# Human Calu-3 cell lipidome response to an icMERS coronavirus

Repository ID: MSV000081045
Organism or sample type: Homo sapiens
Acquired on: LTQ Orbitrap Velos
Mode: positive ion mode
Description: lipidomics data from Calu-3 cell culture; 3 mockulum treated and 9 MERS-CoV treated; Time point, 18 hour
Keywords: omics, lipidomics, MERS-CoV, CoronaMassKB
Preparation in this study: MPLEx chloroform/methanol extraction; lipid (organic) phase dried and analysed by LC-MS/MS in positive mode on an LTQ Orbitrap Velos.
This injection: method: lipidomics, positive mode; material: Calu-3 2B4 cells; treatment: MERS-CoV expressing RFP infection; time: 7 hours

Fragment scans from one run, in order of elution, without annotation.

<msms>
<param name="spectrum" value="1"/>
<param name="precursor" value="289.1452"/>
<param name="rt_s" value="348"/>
<x>271.1279 106.0297 227.1403 107.0701 272.0943 205.0550 88.1209 228.1798 253.1589 231.1427 206.8974 163.0121 247.1192 257.2150 189.0650 261.0684 248.2499 225.1519 229.0930 243.2500 230.2178 173.1093 211.1675 281.2874 128.8370 259.2430 233.0725 215.2411</x>
<rel>999 660 377 161 160 153 125 108 106 94 93 85 80 73 72 62 58 55 54 51 45 42 42 41 38 36 34 34</rel>
</msms>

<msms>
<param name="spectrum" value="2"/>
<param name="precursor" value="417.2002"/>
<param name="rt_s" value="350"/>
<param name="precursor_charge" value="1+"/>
<x>381.1953 399.3902 332.1412 357.2253 400.1986 409.1772 358.3745 329.2863 382.2853 359.1900 385.3741 373.0383 333.2027 355.8919 372.2626 124.0514 375.1341 315.3432 286.2030 211.1948 309.1228 229.1382 378.9926 225.0522 128.8987 246.2794 208.2621 117.1194</x>
<rel>999 444 176 171 141 136 126 123 115 101 92 82 72 68 58 57 55 55 53 46 43 43 41 40 38 37 34 33</rel>
</msms>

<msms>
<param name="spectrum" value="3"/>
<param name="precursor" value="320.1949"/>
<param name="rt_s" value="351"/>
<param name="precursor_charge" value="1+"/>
<x>302.1253 303.2141 236.1668 233.2098 99.0727 261.1165 285.1976 264.0023 263.2255 237.1895 234.9188 157.0870 304.1562 258.0182 246.1136 275.2216 185.0373 247.2623 138.9353 273.3270 114.9496 142.0063 257.1779 113.1480 213.1320 230.1097 260.3167 125.1176</x>
<rel>999 747 195 175 173 138 121 112 110 105 86 72 71 69 57 54 53 53 50 48 45 42 41 39 38 38 37 36</rel>
</msms>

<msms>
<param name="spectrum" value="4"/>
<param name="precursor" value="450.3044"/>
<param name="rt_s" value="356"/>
<x>433.2046 392.2448 432.1265 394.1395 390.3430 365.0405 415.2150 361.2027 391.4354 393.0916 387.2686 369.0774 265.1101 395.2140 292.2101 297.3007 397.2128 311.3796 250.1504 374.2645 407.1733 433.9676 123.0667 365.9289 286.7547 414.3127 422.1503 335.3904</x>
<rel>999 586 517 246 184 173 172 151 132 132 120 108 97 90 90 87 87 85 83 83 78 77 68 64 64 63 62 60</rel>
</msms>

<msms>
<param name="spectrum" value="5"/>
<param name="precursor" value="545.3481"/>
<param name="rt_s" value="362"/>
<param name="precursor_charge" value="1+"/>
<x>485.2895 527.3250 528.1924 460.9703 501.1514 482.1226 371.7466 486.1601 463.1248 469.4344 369.3932 377.7616 237.2835 459.2656 537.0356 437.0952 427.8480 460.0070 510.5033 513.5038 239.2551 311.2862 517.1390 351.2235 413.3799 220.1414 498.3266 504.2368</x>
<rel>999 964 639 473 325 282 278 270 243 231 230 226 199 196 194 188 179 172 162 160 159 151 146 141 138 136 135 127</rel>
</msms>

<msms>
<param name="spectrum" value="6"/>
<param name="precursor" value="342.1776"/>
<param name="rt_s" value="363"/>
<x>324.3549 325.2993 306.2559 279.2627 91.0090 172.1021 282.2171 220.1534 297.0803 311.3629 260.9700 301.1161 283.3073 207.0249 258.0342 235.1147 298.0653 163.0904 111.0677 225.2694 244.1928 307.2395 199.0991 232.1470 327.1980 310.2787 219.1180 281.1077</x>
<rel>999 468 245 235 207 205 204 185 170 165 153 148 136 131 124 112 100 100 92 92 91 91 88 85 83 78 77 73</rel>
</msms>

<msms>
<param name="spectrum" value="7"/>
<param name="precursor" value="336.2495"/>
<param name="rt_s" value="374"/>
<x>318.2272 319.2851 252.1405 300.2010 250.9699 301.3712 290.1793 314.7301 294.0818 278.2448 308.2700 327.3544 223.1112 290.9234 222.1102 262.2080 235.2577 201.1725 279.1503 206.2607 320.2631 164.0893</x>
<rel>999 254 202 87 85 82 73 55 54 50 43 42 41 35 35 34 33 32 28 27 27 26</rel>
</msms>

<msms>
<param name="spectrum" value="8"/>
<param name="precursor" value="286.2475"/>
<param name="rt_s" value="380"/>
<x>177.0674 128.9530 224.9671 268.2263 251.2002 286.2465 202.9215 224.8654 191.8333 231.8246 176.9933 160.8184</x>
<rel>999 555 186 184 172 166 155 153 131 125 120 106</rel>
</msms>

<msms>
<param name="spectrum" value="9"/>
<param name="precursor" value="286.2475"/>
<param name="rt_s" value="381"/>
<x>268.1415 269.1449 177.0319 240.2142 251.3018 245.2010 241.1617 244.1593 250.1339 202.0356 277.2116 228.2048 211.1245 208.1824 246.9086 223.2458 254.2227 132.9808 158.9664 128.9267 190.1701 105.1036 255.1304 213.2050 270.9715 116.1027 110.1295 224.9278</x>
<rel>999 817 184 156 146 101 92 90 59 56 55 47 42 36 35 34 34 33 33 30 28 27 27 27 24 24 22 21</rel>
</msms>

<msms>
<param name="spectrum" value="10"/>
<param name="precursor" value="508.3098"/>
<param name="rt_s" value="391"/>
<x>491.3454 473.3945 453.2212 490.3912 472.2512 448.1245 450.2732 421.2984 393.3849 449.4412 497.2917 462.3988 435.4246 349.2097 492.2131 465.3572 397.2675 376.4391 423.0707 160.9706 489.4090 431.8307 171.0235 209.1178 285.1180 451.5119 453.8428 157.0698</x>
<rel>999 744 518 509 238 221 186 166 154 134 129 124 113 105 94 90 86 85 82 81 75 74 71 69 64 63 62 60</rel>
</msms>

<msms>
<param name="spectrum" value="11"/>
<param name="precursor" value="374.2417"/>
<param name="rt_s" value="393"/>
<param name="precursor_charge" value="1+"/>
<x>319.0432 357.2090 356.2758 314.1795 263.0836 291.1795 290.2068 292.3478 329.1048 187.0852 344.3056 315.1366 316.9985 332.2202 311.2471 228.1549 303.1976 174.0420</x>
<rel>999 139 114 72 62 60 52 52 48 44 44 41 38 36 28 26 24 23</rel>
</msms>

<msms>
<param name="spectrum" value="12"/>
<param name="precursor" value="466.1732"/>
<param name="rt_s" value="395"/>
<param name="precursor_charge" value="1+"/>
<x>393.0851 107.9663 337.0208 381.1674 449.1468 179.0479 451.6678 375.2285 345.4068 147.0249 439.9021 363.2533</x>
<rel>999 133 124 111 95 79 65 63 63 56 53 50</rel>
</msms>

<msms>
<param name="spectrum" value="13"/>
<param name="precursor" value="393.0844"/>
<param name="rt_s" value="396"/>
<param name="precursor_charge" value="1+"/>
<x>337.0229 393.0854 293.2047 348.2274 163.0152 292.2017 239.0465 175.0151</x>
<rel>999 960 118 88 55 39 27 26</rel>
</msms>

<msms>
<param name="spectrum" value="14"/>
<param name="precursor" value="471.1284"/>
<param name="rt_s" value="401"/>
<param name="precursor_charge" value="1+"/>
<x>385.1384 453.3052 386.1475 341.0827 410.9186 237.0762 436.3093 413.2453 397.3447 193.0704 435.3027 454.3045 383.2357 195.0091 148.9829 317.8440 427.1906 403.2229 462.8140 338.3568 198.9402 369.1810 208.1189 180.9705 409.2164 442.2984 387.0242 251.1064</x>
<rel>999 241 189 119 98 96 94 79 72 71 69 67 66 57 52 51 46 43 40 38 37 36 35 32 30 27 27 27</rel>
</msms>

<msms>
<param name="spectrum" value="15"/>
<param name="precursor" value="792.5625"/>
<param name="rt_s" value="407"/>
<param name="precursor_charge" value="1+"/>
<x>607.5554 606.5498 605.5485 184.0735 668.4326 558.1599 609.2211 251.9690 344.0259 354.3284 147.1603 178.9942 116.8389</x>
<rel>999 195 113 54 51 48 42 41 41 40 39 36 34</rel>
</msms>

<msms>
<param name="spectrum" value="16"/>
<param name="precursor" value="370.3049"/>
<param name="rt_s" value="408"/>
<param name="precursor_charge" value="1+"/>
<x>195.0358 116.9678 128.9529 334.2352 132.1014 268.9489 152.9881 119.1406 152.8306 356.6886 207.8627 163.0132 237.2312 238.0217 126.8677 153.9624 113.9923</x>
<rel>999 528 94 92 80 62 50 45 44 42 41 40 40 38 37 36 33</rel>
</msms>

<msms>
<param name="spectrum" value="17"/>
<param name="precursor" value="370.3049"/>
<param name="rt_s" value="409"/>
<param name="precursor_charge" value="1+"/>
<x>352.2582 328.9792 353.1454 334.2740 310.1404 311.3010 355.1684 294.2594 284.9265 195.0693 326.0572 282.1575 313.0995 236.2705 335.1674 354.3392 286.9852 145.9130 286.1310 312.2458 300.1869 307.1387 340.2681 295.1239 222.0002 237.1115 253.1151 199.1080</x>
<rel>999 943 623 519 364 276 224 222 218 188 169 138 124 113 105 103 93 92 92 91 90 86 85 84 82 81 80 76</rel>
</msms>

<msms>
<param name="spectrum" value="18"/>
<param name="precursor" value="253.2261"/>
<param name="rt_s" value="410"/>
<x>235.1356 210.9718 217.2089 225.1391 194.9619 192.9984 207.1774 236.1819 122.9948 197.1353 167.0771 177.0394 196.1284 149.0438 221.1877 179.1147 218.1176 151.0677 112.9695 219.1303 174.9819 59.0687 163.1009 169.0572 139.1199 137.0859 111.0434 141.0332</x>
<rel>999 245 234 182 156 146 90 89 75 67 63 58 56 51 41 39 38 37 35 30 30 29 26 26 26 25 24 24</rel>
</msms>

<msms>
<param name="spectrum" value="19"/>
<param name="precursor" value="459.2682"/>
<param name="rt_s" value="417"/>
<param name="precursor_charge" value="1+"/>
<x>403.1995 441.3473 309.2500 414.6852 360.2478 423.2155 373.2598 310.2787 450.4841 442.2414 287.1091 355.1710 383.2807 421.1659 214.9925 400.1149 367.2996 343.8992 418.1625 385.4542 121.1080 430.7800 399.1809 433.7985 372.1446 177.0816 377.2775 323.0132</x>
<rel>999 435 265 165 145 144 140 135 129 120 112 96 87 78 73 71 62 61 60 58 56 53 52 52 52 51 50 50</rel>
</msms>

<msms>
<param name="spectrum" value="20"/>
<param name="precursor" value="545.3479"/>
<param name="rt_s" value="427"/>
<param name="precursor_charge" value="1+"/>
<x>527.2927 528.1614 376.3532 170.1234 509.5129 295.9882 487.0898 500.9389 485.0847 448.4808 510.5495 513.3724 471.3985 486.0067 461.2228 345.1566 469.3452 425.2908 483.0166 503.0822 537.3706 526.0474 318.8422 460.0841 405.2453 489.4025 194.9589 499.4670</x>
<rel>999 934 725 470 405 392 387 376 356 354 311 298 275 259 248 220 217 209 205 183 174 173 171 167 162 158 154 154</rel>
</msms>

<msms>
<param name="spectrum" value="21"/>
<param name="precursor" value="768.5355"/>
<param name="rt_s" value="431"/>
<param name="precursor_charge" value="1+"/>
<x>485.1994 465.2338 670.4667 463.2181 639.3367 398.1155 546.1069 154.8260 100.0306 372.8560 367.8152 353.2209 682.9608 282.7065 119.8567 564.3459 393.4705 466.3323 160.8986 109.0389 392.7729 228.1454 186.2117 454.4450</x>
<rel>999 993 964 463 355 316 298 296 276 267 267 267 266 264 262 259 256 255 249 248 248 241 226 215</rel>
</msms>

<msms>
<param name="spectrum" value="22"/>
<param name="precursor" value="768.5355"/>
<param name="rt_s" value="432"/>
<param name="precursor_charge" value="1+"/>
<x>670.6095 465.2567 485.3219 684.1644 487.3380 463.0845 683.1129 709.2559 757.2034 681.5219 751.4115 649.2067 662.8450 347.1607 505.2421 627.5574 750.3276 732.9260 711.2521 561.6605 741.6453 707.5335 752.9258 347.9976 746.5576 583.4974 668.2381 377.3370</x>
<rel>999 673 524 179 169 149 141 138 114 95 88 88 87 87 86 84 83 81 79 73 70 65 64 62 58 57 56 54</rel>
</msms>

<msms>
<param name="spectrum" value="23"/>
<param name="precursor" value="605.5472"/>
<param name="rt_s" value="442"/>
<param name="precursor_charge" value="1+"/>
<x>605.5418 265.2642 267.2477 547.4091 247.2516 321.2518 549.6266 135.1145 546.3055 587.4290 137.0872 561.0914 588.2067 266.3133 545.4634 521.0695 179.0865 531.6013 151.1500 149.1132 579.8575 249.2274 562.1478 323.3141 341.4107 165.1436 303.2952 153.0997</x>
<rel>999 360 103 85 84 65 47 41 31 31 30 29 27 25 23 22 21 21 21 19 17 16 16 15 15 15 14 14</rel>
</msms>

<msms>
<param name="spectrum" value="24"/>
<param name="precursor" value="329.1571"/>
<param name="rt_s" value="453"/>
<x>98.9837 174.9916 176.9878 226.8848 128.9529 252.9954 255.1188 313.3072 185.1155</x>
<rel>999 273 121 82 49 44 42 28 23</rel>
</msms>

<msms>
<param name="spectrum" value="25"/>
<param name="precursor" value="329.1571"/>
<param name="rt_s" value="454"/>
<x>252.9519 201.0874 250.9713 311.2374 255.2669 175.0198 257.1601 176.9802 183.0927 312.2679 269.1467 211.2047 128.9284 293.2669 123.0985 111.1131 283.2771 287.9334 284.3017 197.1313</x>
<rel>999 796 581 387 93 91 86 86 71 59 57 43 39 33 28 27 24 24 20 20</rel>
</msms>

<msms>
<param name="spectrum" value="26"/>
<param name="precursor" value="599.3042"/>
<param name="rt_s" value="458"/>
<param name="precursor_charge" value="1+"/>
<x>543.2677 224.0536 582.3032 295.2912 514.2504 580.9564 539.3486 541.5729 544.2888 515.0684 590.2662 555.1823 577.6842 329.2395 513.3199 411.2702 410.4323 563.4614 237.1941 137.0581 427.9189 383.2782 511.2432 517.1672 498.0217 369.1245 562.7723 556.0446</x>
<rel>999 480 464 191 170 164 156 155 146 125 124 116 116 112 101 99 98 85 84 82 79 78 75 73 73 67 66 66</rel>
</msms>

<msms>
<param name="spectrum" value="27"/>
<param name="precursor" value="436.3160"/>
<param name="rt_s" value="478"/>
<x>377.2486 418.2797 419.2059 378.2571 376.3480 400.3445 391.2702 325.0172 379.2050 323.0885 428.2477 317.1434 316.2345 352.0454 350.9242 420.1042 282.3297 409.1214 393.4257 211.1844 221.1376 164.8833 354.9520 258.2417 176.0360 339.2045 411.1068 212.8812</x>
<rel>999 362 286 273 215 84 84 83 72 62 56 55 51 48 48 42 40 38 36 34 34 34 34 31 30 30 29 28</rel>
</msms>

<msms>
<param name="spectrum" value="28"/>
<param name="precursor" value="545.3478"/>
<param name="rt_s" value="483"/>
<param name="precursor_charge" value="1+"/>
<x>376.3631 170.1219 527.1745 485.9165 528.3628 484.8927 487.2810 377.4011 460.1586 501.5085 461.3203 462.4740 488.2318 510.0698 502.2141 169.1114 464.0838 371.2283 498.6063 508.9938 468.5044 427.0292 153.0598 469.4770 311.3203 356.4172 406.1794 284.1031</x>
<rel>999 801 781 424 422 336 284 169 157 156 142 136 134 133 128 126 123 122 99 85 84 83 82 81 81 80 78 70</rel>
</msms>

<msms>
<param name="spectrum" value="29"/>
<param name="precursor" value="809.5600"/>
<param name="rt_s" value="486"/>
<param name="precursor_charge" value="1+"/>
<x>434.2324 207.9489 791.5371 725.1345 433.2344 625.5089 782.1439 766.1312 723.6512 603.7294 783.3956 712.5895 750.6526 788.2043 765.4232 751.3489 606.8843 749.4371 624.7422 748.1172 510.5221 778.9237 528.8154 690.4009 746.8433 655.7659 313.3852 414.2966</x>
<rel>999 793 622 597 566 564 550 521 506 505 505 416 416 401 401 356 335 326 297 291 272 260 245 245 214 210 208 207</rel>
</msms>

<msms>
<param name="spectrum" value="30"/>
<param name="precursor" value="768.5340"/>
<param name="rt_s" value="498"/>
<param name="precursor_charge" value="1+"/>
<x>393.3434 751.6127 376.3770 750.7304 465.3234 724.8157 537.5145 670.7022 485.3876 495.4603 709.6975 531.3557 250.7789 605.3970 691.5223 680.5271 636.4421 692.5128 708.2049 684.1415 355.1973 675.0950 723.2046 683.4827 489.4340 583.6917 705.4352 348.2522</x>
<rel>999 842 805 446 222 217 215 201 195 130 105 90 83 80 78 76 70 70 69 67 56 55 51 51 50 48 47 47</rel>
</msms>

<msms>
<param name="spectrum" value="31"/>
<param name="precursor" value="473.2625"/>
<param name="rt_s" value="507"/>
<x>455.7484 417.2752 374.3344 412.9357 415.3135 454.8113 416.0909 429.0142 414.3002 399.1042 464.8922 401.3314 437.2454 388.9426 342.9262 429.9310 255.1041 456.4366 397.0467 237.1994 273.1961 371.2959 458.9574 427.4108 458.3569 183.0929 341.3028 317.3165</x>
<rel>999 579 399 382 336 308 293 277 262 206 196 177 167 154 153 135 130 104 101 94 94 92 92 88 87 86 83 82</rel>
</msms>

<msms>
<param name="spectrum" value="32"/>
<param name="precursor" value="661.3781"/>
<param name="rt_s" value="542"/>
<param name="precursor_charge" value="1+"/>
<x>643.5541 644.6323 603.2966 625.9541 265.3025 323.1983 617.1917 633.4420 577.0728 630.7975 563.3539 618.0891 494.3873 576.3503 586.7123 600.6550 635.2949 639.3898 541.2638 529.0763 407.3495 571.0634 562.4907 355.2697 247.1749 305.3815 601.5330 311.2420</x>
<rel>999 805 646 533 458 446 438 428 351 340 277 258 238 238 234 225 218 210 181 181 168 165 152 142 139 137 135 134</rel>
</msms>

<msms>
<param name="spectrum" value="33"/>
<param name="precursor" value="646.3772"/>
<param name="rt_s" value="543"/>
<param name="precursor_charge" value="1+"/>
<x>601.3354 529.2655 401.2004 201.0681 583.3756 329.2004 511.3703</x>
<rel>999 196 135 69 45 38 21</rel>
</msms>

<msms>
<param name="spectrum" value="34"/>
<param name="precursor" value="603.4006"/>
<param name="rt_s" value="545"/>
<x>545.3831 531.3523 403.2612 402.3180 585.3719 401.3515 530.3980 201.0790 513.3171 331.2632 202.1428 529.3779</x>
<rel>999 196 103 84 79 60 52 42 40 29 27 22</rel>
</msms>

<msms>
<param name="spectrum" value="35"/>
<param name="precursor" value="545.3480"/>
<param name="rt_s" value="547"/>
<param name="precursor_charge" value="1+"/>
<x>485.2465 527.1430 528.2600 469.3600 460.8445 486.7202 503.4951 429.4194 509.9208 501.1026 487.5634 536.9493 387.0205 447.2677 256.3092 531.7095 413.2928 405.0222 421.1661 425.2058 363.1103 448.0179 275.1925 457.5025 344.4027 306.3100 278.2385 473.8827</x>
<rel>999 861 364 353 333 277 229 221 218 199 189 171 141 136 124 121 119 114 113 109 106 103 98 96 96 95 95 94</rel>
</msms>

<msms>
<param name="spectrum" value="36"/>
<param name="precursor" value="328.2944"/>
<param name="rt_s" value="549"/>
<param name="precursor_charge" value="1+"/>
<x>98.9839 206.0891 226.8850 180.1081 179.1039 128.9530 184.8896 195.0364 205.0852 149.0591 310.1502 105.0332 203.7924 180.9205 204.1624 180.1969 150.0370 283.3257 92.9114 137.9076 101.9111</x>
<rel>999 983 952 811 721 582 452 434 429 421 398 394 275 264 262 248 229 228 220 204 192</rel>
</msms>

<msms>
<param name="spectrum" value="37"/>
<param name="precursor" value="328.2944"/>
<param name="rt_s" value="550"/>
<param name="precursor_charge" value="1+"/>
<x>310.2695 253.0911 311.2169 206.0935 251.0584 293.1894 205.0275 174.9779 228.1152 282.2635 272.2165 268.1407 180.0168 286.2544 252.0729 239.1858 226.1984 207.0691 269.1040 270.0786 255.2129 240.1594 199.0887 179.1008 297.2007 202.1516 266.2888 209.1990</x>
<rel>999 746 611 496 444 368 361 276 249 205 179 153 139 133 125 121 117 107 107 97 97 91 89 78 72 72 71 71</rel>
</msms>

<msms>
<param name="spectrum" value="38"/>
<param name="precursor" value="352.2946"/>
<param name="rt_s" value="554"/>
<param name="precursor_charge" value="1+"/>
<x>334.2654 335.2973 270.1931 292.2394 238.2177 252.2581 316.2555 194.1320 320.3221 165.0529 208.1598 267.1356 223.1483 204.1866 311.1844 296.2146 194.8968 273.0667 232.2945 96.9702 235.1201 250.1770 291.1404 306.2637 95.0332 181.1056 244.8611 124.0699</x>
<rel>999 581 509 361 336 272 247 224 183 131 127 125 109 101 100 95 90 85 82 78 69 61 55 51 48 47 47 47</rel>
</msms>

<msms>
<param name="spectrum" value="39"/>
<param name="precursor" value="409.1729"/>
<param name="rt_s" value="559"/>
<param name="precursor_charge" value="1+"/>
<x>391.3098 394.2313 392.3173 349.1191 351.1591 336.2820 327.0915 365.0449 373.2255 321.2310 279.2300 374.3492 366.9536 366.0800 335.1012 363.2664 211.1720 353.1767 237.1072 192.9966 383.0283 287.0501 207.0982 277.3168 309.2154 379.1450 140.0780 121.0357</x>
<rel>999 756 590 388 239 203 142 133 132 108 102 101 101 100 99 90 86 71 68 68 66 63 62 58 56 54 54 53</rel>
</msms>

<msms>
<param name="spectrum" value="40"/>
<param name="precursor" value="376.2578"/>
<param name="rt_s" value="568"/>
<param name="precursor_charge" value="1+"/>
<x>320.0841 293.1419 358.2441 319.0520 302.2418 359.3066 294.1734 303.2564 264.1738 316.2828 321.1858 292.1658 331.2736 275.1822 209.1162 291.0064 317.3291</x>
<rel>999 578 505 335 285 180 118 65 60 51 41 41 37 36 34 32 31</rel>
</msms>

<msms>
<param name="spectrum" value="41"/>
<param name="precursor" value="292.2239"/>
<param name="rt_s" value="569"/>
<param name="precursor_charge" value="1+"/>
<x>275.1947 274.1861 257.2124 239.2483 170.0737 159.1368 166.1261 156.0389 194.1961 236.1647 220.2425 149.0374 219.2347 163.0621 145.1637 247.2782 275.9437 180.1404</x>
<rel>999 360 256 73 59 51 49 45 42 35 32 29 27 25 24 22 22 21</rel>
</msms>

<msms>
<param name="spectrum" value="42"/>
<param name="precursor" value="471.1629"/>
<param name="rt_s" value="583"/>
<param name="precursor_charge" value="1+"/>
<x>385.1255 193.0090 403.1132 199.0425 427.2375 386.0997 261.1216 435.2390 453.4870 217.0801 237.0044 404.1546</x>
<rel>999 378 232 138 101 92 65 44 43 25 24 22</rel>
</msms>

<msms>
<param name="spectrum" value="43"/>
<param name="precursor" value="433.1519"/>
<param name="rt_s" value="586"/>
<x>377.1193 321.0054 279.1063 244.9774 335.1777 215.1066 223.0456 378.1050 388.2996 415.3492 322.8977 227.0552 424.8889 416.3130 187.0864 279.9846</x>
<rel>999 418 309 165 133 121 111 61 46 40 35 35 33 29 21 20</rel>
</msms>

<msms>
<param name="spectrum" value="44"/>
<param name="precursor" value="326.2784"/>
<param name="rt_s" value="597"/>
<x>308.2285 251.0016 309.2098 249.0448 267.1889 268.2710 266.0872 175.1283 105.0027 290.2504 245.0365 269.0490 281.2230 255.2795 167.1218 294.2279 228.1894 291.3196 284.2814 200.0436 240.9606 205.0787 123.0373 154.0573 292.1848 280.2614 237.2594 150.0531</x>
<rel>999 879 728 419 234 216 179 165 152 134 119 114 105 104 101 89 80 80 76 71 71 71 60 59 57 54 51 51</rel>
</msms>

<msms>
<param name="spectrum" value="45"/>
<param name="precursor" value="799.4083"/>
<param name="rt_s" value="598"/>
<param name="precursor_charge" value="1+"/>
<x>591.6395 614.5157 592.8463 711.5679 741.4926 697.5864 742.1586 762.9809 600.6669 207.9712 712.7178 714.9478 768.1535 781.3946 787.3181 739.4758 782.5287 494.2468 222.0168 698.5618 723.5015 714.0417 754.8984 756.1728 643.7076 721.4543 725.5637 616.1190</x>
<rel>999 830 675 527 458 451 419 398 348 332 308 297 288 272 228 225 215 197 197 175 168 159 144 138 133 132 132 125</rel>
</msms>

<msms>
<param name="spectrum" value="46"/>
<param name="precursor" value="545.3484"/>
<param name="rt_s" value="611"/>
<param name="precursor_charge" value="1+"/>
<x>527.3642 485.2936 487.2501 528.3024 257.0964 486.3445 469.4934 488.2048 426.9549 311.1127 509.2362 471.2294 534.4263 518.1200 536.9649 457.1843 462.9428 305.3066 502.2798 460.0092 501.2355 411.4302 339.6559 401.3255 322.3992 473.4099 484.5247 477.7656</x>
<rel>999 626 580 495 372 368 297 280 262 252 235 214 196 193 189 188 188 185 177 166 160 154 142 142 141 137 135 130</rel>
</msms>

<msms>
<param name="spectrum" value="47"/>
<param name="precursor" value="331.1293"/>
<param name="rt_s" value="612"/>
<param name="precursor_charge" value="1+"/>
<x>275.0124 174.9443 231.0101 271.2364 313.2629 252.9654 254.9996 227.0941 270.2496 181.0799 149.0674 83.0402 130.0934 247.1291 176.9717 209.0883 295.2044 100.9937 273.1746 269.1125 299.2426 322.2709 203.0620 285.2173 314.1240 315.1716 232.0243 128.9685</x>
<rel>999 809 513 421 338 291 139 127 107 99 96 96 86 75 68 64 45 39 36 35 34 32 32 31 29 28 27 26</rel>
</msms>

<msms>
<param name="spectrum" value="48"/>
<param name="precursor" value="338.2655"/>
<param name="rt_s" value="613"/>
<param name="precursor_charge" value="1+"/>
<x>320.2972 321.2897 279.1445 296.1007 240.2796 266.2208 104.9672 280.2818 297.2668 294.2617 302.2755 254.1722 310.3799 237.2548 275.2320 328.9405 248.1918 195.9856 186.0773 263.9153 208.9995 222.2025 194.2432 309.1762 304.2543 276.2508 325.7721 283.2683</x>
<rel>999 275 179 165 84 74 69 67 61 59 59 48 45 45 45 44 41 36 36 33 32 30 30 23 23 22 22 21</rel>
</msms>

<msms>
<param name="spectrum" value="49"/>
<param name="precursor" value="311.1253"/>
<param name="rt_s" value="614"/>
<x>142.9384 311.1259 128.9533 107.0488</x>
<rel>999 808 47 24</rel>
</msms>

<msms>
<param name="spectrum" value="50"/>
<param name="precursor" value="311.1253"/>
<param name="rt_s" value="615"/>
<x>293.1458 142.9097 294.1782 275.2975 205.1223 249.1138 251.1350 269.2809 122.9870 276.2917 209.2142 283.2992 265.1843 237.2070 279.2285 167.1646 151.0469 185.0957 267.0980 113.0534 223.0805 239.2589 179.1053 173.9651 233.2118 99.1075 215.1047 199.0049</x>
<rel>999 395 204 176 89 83 81 77 65 57 53 48 43 42 40 38 37 35 33 32 30 27 26 26 25 25 25 24</rel>
</msms>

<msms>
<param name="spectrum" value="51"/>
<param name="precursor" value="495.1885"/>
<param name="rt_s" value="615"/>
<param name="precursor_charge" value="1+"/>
<x>439.1268 369.1816 495.1895 313.1194 181.0255 283.1084 179.0463 195.0415 206.9767 127.0150 439.1975 383.0645 209.0572 227.0461 128.9533 257.0589 147.1184 383.1408</x>
<rel>999 850 789 493 266 174 96 76 73 70 67 56 52 46 29 24 20 20</rel>
</msms>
